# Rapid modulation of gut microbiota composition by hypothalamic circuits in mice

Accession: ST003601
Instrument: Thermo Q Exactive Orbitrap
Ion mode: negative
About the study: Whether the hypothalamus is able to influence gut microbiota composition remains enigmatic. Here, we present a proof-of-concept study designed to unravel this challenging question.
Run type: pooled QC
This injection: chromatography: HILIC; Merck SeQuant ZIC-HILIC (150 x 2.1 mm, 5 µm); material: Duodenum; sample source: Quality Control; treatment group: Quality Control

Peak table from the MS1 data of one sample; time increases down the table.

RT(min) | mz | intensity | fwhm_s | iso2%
0.29 | 80.9753 | 9.1e5 | 13 | -
0.35 | 91.9911 | 3.0e4 | 20 | -
0.41 | 80.9753 | 8.8e5 | 16 | -
0.46 | 91.0280 | 9.2e4 | 16 | -
0.46 | 72.9433 | 8.4e4 | 19 | -
0.46 | 152.8848 | 6.2e4 | 36 | -
0.46 | 87.9732 | 4.6e4 | 43 | -
0.46 | 90.9954 | 3.2e4 | 36 | -
0.46 | 119.9500 | 3.1e4 | 26 | -
0.46 | 313.0982 | 2.6e4 | 29 | -
0.46 | 167.0474 | 2.3e4 | 43 | -
0.51 | 179.9037 | 8.5e4 | 36 | -
0.51 | 140.0114 | 5.5e4 | 33 | -
0.51 | 165.0204 | 5.4e4 | 36 | -
0.51 | 140.0002 | 4.7e4 | 43 | -
0.51 | 228.9020 | 3.2e4 | 46 | -
0.51 | 514.2847 | 3.1e4 | 26 | -
0.51 | 158.9921 | 2.3e4 | 19 | -
0.57 | 68.9958 | 9.0e5 | 23 | -
0.57 | 110.9003 | 1.2e5 | 39 | -
0.57 | 226.9967 | 9.4e4 | 43 | -
0.57 | 330.9190 | 6.2e4 | 39 | -
0.57 | 192.0346 | 5.4e4 | 39 | -
0.57 | 208.9351 | 4.8e4 | 39 | -
0.57 | 122.9771 | 3.7e4 | 43 | -
0.57 | 200.9558 | 3.6e4 | 36 | -
0.57 | 184.8951 | 3.5e4 | 39 | -
0.57 | 154.8820 | 3.0e4 | 23 | -
0.57 | 92.0107 | 2.9e4 | 33 | -
0.57 | 113.0257 | 2.6e4 | 29 | -
0.57 | 403.3068 | 2.4e4 | 46 | -
0.57 | 204.0422 | 2.3e4 | 29 | -
0.62 | 132.8691 | 8.3e5 | 20 | -
0.62 | 221.9032 | 1.3e5 | 45 | -
0.62 | 163.0161 | 5.5e4 | 33 | -
0.62 | 232.0465 | 5.2e4 | 43 | -
0.62 | 189.9324 | 4.4e4 | 45 | -
0.62 | 154.9998 | 4.1e4 | 43 | -
0.62 | 129.0318 | 3.4e4 | 39 | -
0.62 | 229.0859 | 2.7e4 | 20 | -
